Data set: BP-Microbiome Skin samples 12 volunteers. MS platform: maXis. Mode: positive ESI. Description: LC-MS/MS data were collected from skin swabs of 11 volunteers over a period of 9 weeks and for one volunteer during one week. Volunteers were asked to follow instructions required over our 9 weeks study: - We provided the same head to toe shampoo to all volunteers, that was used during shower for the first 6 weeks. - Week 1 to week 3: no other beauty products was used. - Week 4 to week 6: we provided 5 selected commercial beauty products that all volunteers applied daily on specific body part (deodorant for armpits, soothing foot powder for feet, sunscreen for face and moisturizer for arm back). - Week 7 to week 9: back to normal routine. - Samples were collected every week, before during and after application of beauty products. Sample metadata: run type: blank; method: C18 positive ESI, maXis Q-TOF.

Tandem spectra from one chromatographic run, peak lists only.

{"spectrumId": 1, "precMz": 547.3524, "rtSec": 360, "mz_values": [93.071,107.086,137.097,181.125,223.110,245.138,253.222,261.108,263.191,294.184,345.213,358.192,433.153,461.009,480.948,490.319,527.512,547.354], "intensity_values": [0.625,0.596,0.558,0.567,0.654,0.519,1.000,0.567,0.654,0.519,0.519,0.606,0.519,0.577,0.596,0.519,0.567,0.836]}

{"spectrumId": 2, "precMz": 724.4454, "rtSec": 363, "mz_values": [105.070,185.117,199.070,214.096,233.153,267.062,311.216,337.186,353.222,383.101,391.210,413.211,414.197,473.297,499.304,523.365,721.428,722.450], "intensity_values": [0.712,0.688,0.688,0.800,0.725,0.775,0.700,0.775,0.725,0.700,0.750,0.913,0.788,0.763,0.712,1.000,0.763,0.913]}

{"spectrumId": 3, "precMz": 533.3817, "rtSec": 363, "mz_values": [122.087,125.059,139.039,155.092,157.111,195.140,217.100,227.170,255.206,264.204,274.181,276.199,282.211,309.237,318.933,334.254,531.331,531.356], "intensity_values": [0.859,0.680,0.833,0.910,0.731,0.756,0.718,0.680,0.859,1.000,0.833,0.795,0.795,0.705,0.680,0.820,0.782,0.731]}

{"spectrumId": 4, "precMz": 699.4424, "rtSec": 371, "mz_values": [153.090,163.077,173.078,177.096,185.014,260.145,299.217,308.193,343.143,360.175,417.330,525.267,642.437,661.481,697.398,697.432,697.468,699.443], "intensity_values": [0.194,0.306,0.204,0.257,0.201,0.268,0.215,0.208,0.204,0.243,0.201,0.204,0.197,0.246,0.264,0.229,0.194,1.000]}

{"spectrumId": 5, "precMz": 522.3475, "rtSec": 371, "mz_values": [104.104,121.101,129.097,130.077,151.146,184.073,193.121,217.078,231.124,255.161,310.172,365.146,428.338,445.188,463.201,498.495,519.308,522.351], "intensity_values": [0.955,0.478,0.515,0.463,0.425,0.955,0.425,0.425,0.448,0.433,0.478,0.485,0.440,0.433,0.433,0.836,0.440,1.000]}

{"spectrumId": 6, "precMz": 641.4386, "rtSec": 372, "mz_values": [109.102,133.101,137.135,158.980,194.161,223.154,227.763,241.155,250.153,319.228,324.685,353.248,368.286,451.337,563.815,623.440,624.431,637.308], "intensity_values": [0.562,0.527,1.000,0.625,0.589,0.777,0.589,0.544,0.562,0.571,0.581,0.536,0.527,0.544,0.696,0.732,0.804,0.562]}

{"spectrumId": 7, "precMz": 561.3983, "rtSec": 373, "mz_values": [81.071,143.112,153.127,174.102,245.231,249.141,281.247,292.227,321.223,335.178,337.142,343.181,361.191,465.711,489.275,505.367,525.344,529.339], "intensity_values": [0.688,0.656,0.817,0.602,0.624,0.613,0.699,0.591,0.634,0.591,0.645,0.710,0.624,0.624,0.591,0.678,0.667,1.000]}

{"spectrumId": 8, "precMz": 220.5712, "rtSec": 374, "mz_values": [165.134,205.032,209.062,215.013,218.237,218.958], "intensity_values": [0.274,0.347,1.000,0.508,0.476,0.218]}

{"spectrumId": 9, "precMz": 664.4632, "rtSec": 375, "mz_values": [131.861,133.092,139.077,161.135,179.036,191.137,250.168,253.168,284.175,326.672,365.140,376.260,473.318,485.781,661.334,661.379,662.320,662.381], "intensity_values": [0.412,0.386,0.379,0.379,0.379,0.431,0.399,0.412,0.477,0.438,1.000,0.431,0.399,0.418,0.412,0.601,0.569,0.497]}

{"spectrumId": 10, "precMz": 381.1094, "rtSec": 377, "mz_values": [97.066,109.098,147.124,161.093,201.162,236.116,261.263,267.208,272.049,304.093,305.176,309.224,348.264,351.033,363.257,363.302,371.694,381.111], "intensity_values": [0.350,0.316,0.305,0.266,0.237,0.271,0.130,0.412,0.266,0.243,0.333,0.192,0.192,0.339,0.339,0.186,0.345,1.000]}

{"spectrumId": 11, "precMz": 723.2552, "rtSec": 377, "mz_values": [173.135,184.075,191.132,197.128,328.234,331.288,358.243,361.199,365.140,381.110,382.117,383.143,384.105,419.278,531.377,605.346,709.435,721.390], "intensity_values": [0.115,0.088,0.082,0.081,0.102,0.096,0.090,0.088,0.088,1.000,0.229,0.088,0.109,0.084,0.099,0.090,0.087,0.088]}

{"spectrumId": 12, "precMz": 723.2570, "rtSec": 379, "mz_values": [107.089,179.169,181.122,257.150,292.166,335.225,349.218,365.139,381.110,382.114,383.118,383.164,424.087,448.315,465.258,689.457,705.447,709.421], "intensity_values": [0.075,0.070,0.069,0.078,0.076,0.077,0.070,0.119,1.000,0.327,0.074,0.071,0.086,0.076,0.078,0.075,0.100,0.074]}

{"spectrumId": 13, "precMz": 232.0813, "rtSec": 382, "mz_values": [105.033,105.056,142.082,157.051,160.995,163.079,179.005,191.058,197.011,203.878,209.067,209.128,213.756,215.022,215.049,217.123,218.066,221.072], "intensity_values": [0.415,0.112,0.186,0.356,0.383,0.282,0.245,0.292,0.245,0.032,1.000,0.335,0.128,0.681,0.064,0.346,0.713,0.394]}

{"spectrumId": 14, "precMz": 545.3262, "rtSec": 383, "mz_values": [109.102,111.090,123.080,172.120,193.116,211.128,227.128,229.143,291.192,311.080,318.213,331.176,339.148,343.219,403.242,489.303,511.334,530.360], "intensity_values": [0.477,0.562,0.408,0.446,0.446,0.615,1.000,0.454,0.539,0.423,0.423,0.469,0.654,0.438,0.469,0.469,0.562,0.477]}

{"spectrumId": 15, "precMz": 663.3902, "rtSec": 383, "mz_values": [107.085,125.062,173.136,187.072,221.146,252.185,286.206,315.199,319.221,359.181,365.137,366.133,372.937,392.296,455.338,504.774,552.329,582.198], "intensity_values": [0.220,0.188,0.181,0.184,0.188,0.181,0.240,0.240,0.210,0.175,1.000,0.269,0.175,0.184,0.227,0.207,0.181,0.197]}

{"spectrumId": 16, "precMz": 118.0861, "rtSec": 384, "mz_values": [100.026,118.085], "intensity_values": [0.199,1.000]}

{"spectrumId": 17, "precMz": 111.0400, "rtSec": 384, "mz_values": [79.017,87.002,100.012,108.037], "intensity_values": [1.000,0.753,0.870,0.624]}

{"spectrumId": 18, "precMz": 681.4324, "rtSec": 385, "mz_values": [184.069,203.141,227.138,227.197,231.103,245.135,256.172,257.166,259.085,282.198,314.138,316.241,321.165,365.136,383.237,645.460,667.412,679.441], "intensity_values": [0.614,0.823,0.937,0.583,0.656,0.635,0.625,0.614,0.583,0.604,0.719,0.594,0.573,1.000,0.604,0.614,0.677,0.604]}

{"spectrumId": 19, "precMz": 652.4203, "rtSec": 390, "mz_values": [141.072,170.112,174.105,184.073,185.079,185.128,209.145,228.148,307.200,311.195,337.108,360.243,568.161,578.385,590.249,596.394,649.399,652.411], "intensity_values": [0.342,0.342,0.355,1.000,0.474,0.421,0.388,0.368,0.375,0.335,0.401,0.421,0.493,0.342,0.329,0.329,0.329,0.881]}

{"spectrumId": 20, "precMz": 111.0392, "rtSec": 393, "mz_values": [97.034,98.511,99.534], "intensity_values": [0.488,0.358,1.000]}

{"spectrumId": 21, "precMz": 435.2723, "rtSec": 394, "mz_values": [80.951,138.050,139.115,141.089,143.103,149.095,171.145,222.149,259.188,275.172,292.156,323.251,358.164,390.220,417.311,420.325,425.230,435.270], "intensity_values": [0.216,0.203,0.232,0.212,0.249,0.187,0.232,0.237,0.245,0.228,0.320,0.291,0.220,0.212,0.220,0.237,0.278,1.000]}

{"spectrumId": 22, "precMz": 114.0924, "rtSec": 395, "mz_values": [88.911,114.092], "intensity_values": [0.040,1.000]}

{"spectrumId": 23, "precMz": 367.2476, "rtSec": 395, "mz_values": [99.084,109.104,137.133,149.129,187.100,242.203,245.157,281.191,284.940,305.172,329.196,333.183,347.266,349.054,351.215,365.134,365.701,367.246], "intensity_values": [0.589,0.564,0.371,0.427,0.347,0.541,0.548,0.508,0.436,0.573,0.500,0.347,0.395,0.436,0.363,1.000,0.419,0.887]}

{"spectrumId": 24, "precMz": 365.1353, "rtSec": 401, "mz_values": [97.028,165.122,177.126,183.067,259.210,261.044,275.199,278.888,315.368,347.314,348.954,349.251,363.257,365.137], "intensity_values": [0.243,0.166,0.243,0.302,0.325,0.320,0.166,0.320,0.035,0.160,0.035,0.249,0.337,1.000]}

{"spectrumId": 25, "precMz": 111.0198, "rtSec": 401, "mz_values": [90.526,98.512,99.535,99.845,108.516,108.532], "intensity_values": [1.000,0.514,0.703,0.198,0.802,0.514]}

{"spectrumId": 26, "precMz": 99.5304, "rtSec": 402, "mz_values": [89.023,99.531], "intensity_values": [1.000,0.560]}

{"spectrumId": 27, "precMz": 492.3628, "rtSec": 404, "mz_values": [89.058,90.079,100.085,109.069,135.120,155.101,157.103,177.113,243.147,268.262,281.167,289.193,298.160,355.216,377.306,384.235,393.249,486.324], "intensity_values": [1.000,0.565,0.504,0.600,0.617,0.600,0.600,0.635,0.583,0.504,0.522,0.557,0.522,0.513,0.591,0.548,0.609,0.548]}

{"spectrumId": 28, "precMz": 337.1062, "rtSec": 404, "mz_values": [135.118,163.148,167.141,167.177,168.067,188.224,253.174,303.230,318.199,319.293,335.196,335.225,337.107], "intensity_values": [0.487,0.412,0.370,0.160,0.471,0.050,0.302,0.370,0.513,0.555,0.269,0.219,1.000]}

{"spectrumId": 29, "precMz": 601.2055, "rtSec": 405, "mz_values": [133.083,140.047,144.082,150.063,162.030,177.092,233.074,239.156,265.162,295.683,304.877,330.698,417.838,494.295,565.332,593.914,594.425,601.203], "intensity_values": [0.101,0.110,0.128,0.101,0.136,0.099,0.156,0.099,0.115,0.099,0.101,0.109,0.141,0.112,0.102,0.134,0.179,1.000]}

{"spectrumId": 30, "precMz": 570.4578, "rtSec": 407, "mz_values": [125.135,133.086,177.116,192.947,217.076,225.152,228.085,231.127,360.010,365.230,429.224,437.363,470.266,483.214,497.786,535.325,553.431,570.458], "intensity_values": [0.520,0.943,0.354,0.326,0.286,0.326,0.377,0.314,0.406,0.303,0.446,0.326,0.297,0.314,0.366,0.337,0.486,1.000]}

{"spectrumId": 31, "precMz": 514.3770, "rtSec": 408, "mz_values": [89.064,99.113,109.102,124.084,133.091,185.141,245.138,271.251,276.155,283.171,328.212,497.349,505.862,506.371,508.339,512.309,512.425,514.371], "intensity_values": [0.595,0.504,0.466,0.542,1.000,0.458,0.458,0.504,0.519,0.458,0.573,0.672,0.809,0.489,0.710,0.504,0.634,0.641]}

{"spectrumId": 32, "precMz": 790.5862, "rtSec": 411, "mz_values": [89.060,133.082,184.107,223.164,227.128,227.237,259.167,279.204,295.174,304.259,337.018,379.278,511.185,570.595,607.078,667.271,776.526,790.589], "intensity_values": [0.133,0.177,0.131,0.118,0.106,0.119,0.110,0.108,0.127,0.108,0.119,0.110,0.133,0.145,0.108,0.114,0.127,1.000]}

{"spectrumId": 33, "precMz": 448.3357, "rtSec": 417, "mz_values": [85.103,109.096,143.105,179.177,195.118,230.155,251.119,340.203,340.715,341.706,348.720,351.197,351.704,415.206,422.312,442.294,446.371,448.333], "intensity_values": [0.538,0.622,0.538,0.521,0.504,0.571,0.563,0.933,0.504,0.538,0.563,0.496,0.529,0.496,0.546,1.000,0.681,0.731]}

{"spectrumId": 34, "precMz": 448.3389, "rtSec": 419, "mz_values": [95.086,99.042,113.136,121.066,134.052,158.119,191.104,199.140,207.138,323.097,340.208,340.714,346.915,376.357,405.353,435.337,439.818,440.315], "intensity_values": [0.881,0.724,0.895,0.750,0.737,0.790,0.697,0.724,0.855,0.724,0.855,0.803,0.671,0.684,0.710,0.671,1.000,0.895]}

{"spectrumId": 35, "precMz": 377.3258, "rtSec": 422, "mz_values": [85.104,89.059,126.869,128.872,133.083,150.868,151.095,183.215,195.124,195.146,196.133,263.142,265.259,266.247,275.259,291.151,375.275,377.321], "intensity_values": [0.431,0.750,0.042,0.403,0.451,0.201,0.382,0.333,0.958,0.229,0.257,0.375,0.319,0.326,0.326,0.451,0.438,1.000]}

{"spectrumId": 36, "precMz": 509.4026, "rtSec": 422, "mz_values": [85.101,125.131,132.998,133.085,177.116,251.201,273.280,281.184,325.083,327.203,327.255,359.135,395.243,423.993,445.126,452.327,498.501,507.355], "intensity_values": [0.780,0.413,0.495,0.459,0.578,0.560,0.578,0.449,0.486,1.000,0.514,0.431,0.523,0.504,0.495,0.449,0.514,0.532]}

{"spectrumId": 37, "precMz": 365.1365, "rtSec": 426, "mz_values": [74.948,159.206,219.023,226.140,277.251,318.039,343.207,347.274,349.311,365.132], "intensity_values": [0.302,0.052,0.198,0.052,0.457,0.362,0.681,0.345,0.466,1.000]}

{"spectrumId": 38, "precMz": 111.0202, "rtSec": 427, "mz_values": [79.017,92.947,99.010,99.980,100.011,108.019], "intensity_values": [0.795,0.578,1.000,0.193,0.843,0.771]}

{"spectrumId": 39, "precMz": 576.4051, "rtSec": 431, "mz_values": [125.100,158.968,227.131,228.151,233.114,291.171,300.685,323.240,337.139,349.203,397.340,398.347,429.401,433.331,529.994,531.281,538.379,576.410], "intensity_values": [0.489,0.412,0.458,0.389,0.466,0.397,0.382,0.435,0.473,0.489,1.000,0.595,0.527,0.389,0.565,0.412,0.382,0.519]}

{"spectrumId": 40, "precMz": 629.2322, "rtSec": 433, "mz_values": [107.083,154.125,163.077,189.169,195.104,222.099,239.119,257.118,261.101,285.185,311.234,341.085,395.235,409.126,409.133,413.383,424.292,629.237], "intensity_values": [0.172,0.192,0.189,0.180,0.198,0.160,0.160,0.172,0.259,0.154,0.166,0.172,0.172,0.209,0.163,0.288,0.183,1.000]}

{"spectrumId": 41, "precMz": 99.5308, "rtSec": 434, "mz_values": [88.027,97.013,97.030], "intensity_values": [0.584,1.000,0.922]}

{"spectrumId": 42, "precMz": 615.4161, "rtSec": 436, "mz_values": [147.116,161.083,165.163,193.091,203.047,207.095,288.923,311.262,339.227,361.188,365.221,383.296,397.364,413.296,425.341,521.357,596.434,613.483], "intensity_values": [0.527,0.637,0.879,0.692,0.517,0.560,0.571,0.626,0.769,0.703,0.582,0.593,0.527,0.549,0.626,0.626,0.527,1.000]}

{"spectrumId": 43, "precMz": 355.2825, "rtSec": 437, "mz_values": [95.084,99.046,99.090,175.959,177.007,226.254,243.120,247.203,265.210,321.295,321.327,325.338,331.307,332.295,334.200,338.336,339.223,355.280], "intensity_values": [0.260,0.247,0.193,0.211,0.229,0.224,0.188,0.179,0.179,0.193,0.247,0.273,0.462,0.323,0.202,0.260,0.193,1.000]}

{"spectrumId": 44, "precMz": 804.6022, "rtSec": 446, "mz_values": [97.099,126.102,133.086,145.105,156.183,177.115,230.086,256.908,293.214,331.205,366.230,451.951,489.294,641.376,742.437,787.558,801.481,804.604], "intensity_values": [0.105,0.128,0.290,0.126,0.096,0.109,0.105,0.104,0.119,0.107,0.104,0.104,0.100,0.098,0.105,0.109,0.104,1.000]}

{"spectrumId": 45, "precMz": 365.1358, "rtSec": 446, "mz_values": [133.085,166.135,179.098,179.140,184.099,195.132,201.089,233.093,274.833,307.235,319.264,338.224,343.226,365.135], "intensity_values": [0.562,0.438,0.464,0.491,0.330,0.277,0.393,0.518,0.241,0.616,0.438,0.125,0.357,1.000]}

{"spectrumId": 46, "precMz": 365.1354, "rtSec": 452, "mz_values": [101.946,140.068,169.190,175.132,238.947,257.242,319.283,324.159,337.190,348.290,349.136,363.263,365.133], "intensity_values": [0.254,0.325,0.296,0.243,0.148,0.249,0.249,0.059,0.237,0.213,0.343,0.249,1.000]}

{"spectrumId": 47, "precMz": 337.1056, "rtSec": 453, "mz_values": [139.152,170.997,183.035,225.054,241.066,250.924,291.891,316.234,319.255,333.695,337.105], "intensity_values": [0.218,0.140,0.157,0.166,0.223,0.258,0.214,0.253,0.275,0.205,1.000]}

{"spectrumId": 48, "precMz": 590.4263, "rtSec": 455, "mz_values": [135.116,157.088,209.077,209.120,223.134,227.167,238.152,250.254,253.200,295.150,313.275,411.368,415.222,429.380,431.199,502.303,569.091,590.425], "intensity_values": [0.377,0.355,0.319,0.391,0.413,0.370,0.355,0.435,0.355,0.341,0.333,0.790,0.377,0.478,0.384,0.326,0.326,1.000]}

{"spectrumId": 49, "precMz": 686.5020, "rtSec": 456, "mz_values": [135.088,145.105,149.168,161.115,181.120,191.101,201.123,227.122,275.199,306.176,317.161,334.196,347.239,369.337,395.321,445.230,457.814,633.475], "intensity_values": [0.750,0.721,0.677,0.618,0.779,0.897,0.662,0.838,0.647,0.677,0.647,0.632,0.912,0.882,0.691,0.632,1.000,0.647]}

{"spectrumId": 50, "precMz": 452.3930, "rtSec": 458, "mz_values": [89.063,132.991,133.081,173.138,177.110,177.134,183.121,195.120,196.122,217.120,236.171,239.141,274.112,400.468,413.380,435.367,436.371,452.388], "intensity_values": [0.215,0.349,0.241,0.318,0.292,0.210,0.349,0.267,0.226,0.282,0.297,0.256,0.190,0.272,0.220,1.000,0.349,0.631]}

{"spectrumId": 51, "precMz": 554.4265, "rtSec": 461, "mz_values": [82.075,105.072,107.087,113.057,113.131,142.175,153.125,171.989,178.123,205.109,283.201,309.291,327.210,490.332,495.244,551.601,552.661,554.424], "intensity_values": [0.344,0.355,0.328,0.284,0.284,0.290,0.273,0.333,0.295,0.273,0.333,0.295,0.312,0.317,0.323,0.388,0.290,1.000]}

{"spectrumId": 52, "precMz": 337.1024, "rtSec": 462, "mz_values": [80.944,100.968,136.007,161.133,170.099,189.117,200.931,203.101,244.974,263.956,296.285,316.885,335.211,337.107], "intensity_values": [0.165,0.028,0.170,0.229,0.142,0.275,0.133,0.138,0.133,0.229,0.211,0.124,0.161,1.000]}

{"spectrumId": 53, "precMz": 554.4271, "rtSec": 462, "mz_values": [97.103,119.136,133.082,133.104,161.077,163.115,221.143,227.236,275.202,289.170,309.291,313.271,465.371,509.407,521.339,537.439,552.361,554.421], "intensity_values": [0.450,0.532,0.613,0.496,0.423,0.432,0.577,0.595,0.450,0.441,0.496,0.450,0.504,0.604,0.441,0.487,0.658,1.000]}

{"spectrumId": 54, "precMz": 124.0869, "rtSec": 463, "mz_values": [89.239,100.529,124.089], "intensity_values": [0.600,0.767,1.000]}

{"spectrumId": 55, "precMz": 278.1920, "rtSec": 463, "mz_values": [107.882,117.068,149.027,174.165,182.898,189.112,203.090,229.817,255.012,278.191], "intensity_values": [0.027,0.193,0.336,0.273,0.265,0.144,0.251,0.027,0.229,1.000]}

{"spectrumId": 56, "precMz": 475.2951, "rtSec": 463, "mz_values": [173.112,184.074,184.104,251.047,275.275,307.109,307.196,308.112,314.285,325.133,363.171,368.844,419.230,426.785,455.384,472.515,473.278,473.326], "intensity_values": [0.230,0.241,0.226,0.389,0.272,0.411,0.226,0.294,0.200,0.166,1.000,0.196,0.490,0.177,0.185,0.257,0.204,0.332]}

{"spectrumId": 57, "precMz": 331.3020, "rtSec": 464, "mz_values": [95.018,101.044,117.073,131.052,131.087,149.055,150.065,179.095,229.097,263.910,274.178,276.887,278.885,281.194,287.233,313.208,313.271,331.305], "intensity_values": [0.561,0.653,0.378,0.551,0.572,0.439,0.623,0.500,0.408,0.337,0.582,0.398,0.337,0.500,0.459,0.459,0.694,1.000]}

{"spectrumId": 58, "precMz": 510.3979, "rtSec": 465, "mz_values": [93.084,95.008,133.090,169.907,175.111,177.105,183.214,200.112,210.110,221.137,227.245,275.094,291.270,407.400,414.440,439.732,493.411,510.397], "intensity_values": [0.343,0.292,0.491,0.343,0.320,0.303,0.474,0.332,0.326,0.417,0.326,0.314,0.451,0.343,0.343,0.320,0.286,1.000]}

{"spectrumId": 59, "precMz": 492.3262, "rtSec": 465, "mz_values": [89.057,135.136,149.129,199.103,217.112,251.038,277.145,299.207,299.964,314.279,323.247,326.174,364.175,419.228,420.245,427.853,441.332,450.282], "intensity_values": [0.496,0.528,0.480,0.504,0.667,1.000,0.496,0.471,0.455,0.480,0.561,0.561,0.512,0.984,0.496,0.480,0.439,0.463]}

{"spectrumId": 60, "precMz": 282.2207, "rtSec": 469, "mz_values": [118.966,150.136,211.189,217.170,240.042,245.107,263.232,282.222], "intensity_values": [0.283,0.168,0.180,0.197,0.139,0.172,0.131,1.000]}

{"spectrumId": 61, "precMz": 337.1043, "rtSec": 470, "mz_values": [83.084,85.097,95.084,140.070,143.110,151.097,165.004,209.180,214.888,215.136,253.256,255.873,321.220,321.309,329.781,334.389,335.302,337.102], "intensity_values": [0.385,0.301,0.315,0.448,0.357,0.245,0.336,0.245,0.301,0.112,0.336,0.294,0.448,0.448,0.385,0.420,0.252,1.000]}

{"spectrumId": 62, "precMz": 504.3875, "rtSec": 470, "mz_values": [151.100,178.125,196.113,203.072,213.113,216.930,226.948,231.119,245.123,249.120,313.275,314.275,314.321,463.223,469.346,470.348,474.214,501.378], "intensity_values": [0.311,0.306,0.367,0.244,0.450,0.289,0.311,0.494,0.433,0.244,1.000,0.583,0.278,0.250,0.422,0.350,0.244,0.261]}

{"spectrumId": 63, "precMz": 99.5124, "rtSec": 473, "mz_values": [97.009], "intensity_values": [1.000]}

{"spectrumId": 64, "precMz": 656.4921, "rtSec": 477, "mz_values": [89.057,95.088,127.077,135.083,187.149,189.125,215.192,216.930,253.187,264.127,310.281,337.201,346.793,406.338,515.342,567.253,654.528,656.499], "intensity_values": [0.518,0.618,0.591,0.518,0.573,0.754,0.491,0.545,0.509,0.536,0.527,0.518,0.555,0.536,0.500,0.509,0.555,1.000]}

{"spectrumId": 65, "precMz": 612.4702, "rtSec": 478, "mz_values": [97.101,140.068,169.089,193.127,193.204,197.137,279.277,290.209,302.708,317.175,332.121,396.370,421.365,427.360,436.815,574.324,596.443,612.470], "intensity_values": [0.407,0.372,0.366,0.360,0.326,0.343,0.430,0.314,0.390,0.692,0.378,0.407,0.390,0.512,0.314,0.331,0.343,1.000]}

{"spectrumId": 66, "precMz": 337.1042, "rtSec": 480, "mz_values": [152.990,153.019,171.000,177.110,193.091,219.117,223.131,318.305,335.193,337.107], "intensity_values": [0.210,0.159,0.215,0.251,0.333,0.205,0.210,0.277,0.118,1.000]}

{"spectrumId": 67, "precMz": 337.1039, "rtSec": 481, "mz_values": [97.105,144.192,193.193,270.873,291.813,293.997,300.809,304.304,319.054,319.285,335.229,337.105], "intensity_values": [0.480,0.402,0.527,0.157,0.512,0.496,0.370,0.331,0.457,0.315,0.386,1.000]}

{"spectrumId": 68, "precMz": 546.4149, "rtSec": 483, "mz_values": [140.068,159.116,180.176,184.118,200.123,209.077,231.169,233.076,233.150,246.148,249.110,289.129,307.116,339.289,403.278,434.333,469.381,531.212], "intensity_values": [0.614,0.580,0.682,0.636,0.648,0.557,0.614,0.739,0.568,0.557,0.648,0.625,0.636,1.000,0.682,0.648,0.625,0.670]}

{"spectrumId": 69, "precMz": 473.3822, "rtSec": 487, "mz_values": [143.108,177.110,184.099,191.154,208.881,217.141,219.032,229.152,239.230,313.270,375.290,405.261,439.328,455.375,456.378,470.663,471.336,471.367], "intensity_values": [0.290,0.264,0.342,0.280,0.295,0.420,0.254,0.301,0.347,0.456,0.342,0.254,0.394,1.000,0.456,0.280,0.311,0.342]}

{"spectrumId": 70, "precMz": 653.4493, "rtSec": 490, "mz_values": [140.067,141.074,172.114,177.095,222.164,295.229,323.208,371.223,373.210,385.264,395.334,409.293,409.359,619.381,621.495,623.474,651.422,651.441], "intensity_values": [1.000,0.337,0.349,0.314,0.343,0.314,0.442,0.308,0.326,0.302,0.314,0.343,0.378,0.343,0.372,0.302,0.390,0.546]}

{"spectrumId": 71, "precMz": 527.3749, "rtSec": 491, "mz_values": [111.084,113.134,133.085,151.111,157.104,191.184,203.178,227.130,245.142,274.185,329.246,342.791,383.335,439.344,449.344,467.352,485.384,525.414], "intensity_values": [0.484,0.555,0.500,0.492,0.602,0.531,0.461,0.633,0.617,0.492,0.766,0.477,0.508,0.484,1.000,0.891,0.492,0.484]}

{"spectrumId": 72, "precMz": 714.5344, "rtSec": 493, "mz_values": [116.055,117.092,155.072,177.118,204.142,303.217,337.300,363.197,385.229,417.233,428.372,518.361,529.349,564.359,616.529,679.482,712.556,714.532], "intensity_values": [0.432,0.388,0.453,0.446,0.460,0.353,0.475,0.381,0.410,0.381,0.367,0.374,0.374,0.367,0.353,0.360,0.360,1.000]}

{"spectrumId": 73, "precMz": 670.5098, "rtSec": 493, "mz_values": [89.055,157.084,175.137,184.885,204.153,206.112,270.170,283.164,299.239,321.170,410.355,427.142,443.235,588.430,596.487,619.460,632.445,670.511], "intensity_values": [0.184,0.197,0.218,0.187,0.272,0.218,0.194,0.235,0.259,0.208,0.204,0.184,0.194,0.235,0.231,0.201,0.241,1.000]}

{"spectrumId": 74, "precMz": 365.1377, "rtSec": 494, "mz_values": [82.943,149.027,158.965,193.871,226.951,227.182,251.123,252.873,285.269,321.862,328.216,337.377,346.186,346.271,347.307,348.330,349.210,351.033], "intensity_values": [0.736,1.000,0.681,0.652,0.903,0.916,0.347,0.569,0.681,0.695,0.431,0.514,0.292,0.486,0.847,0.541,0.681,0.500]}
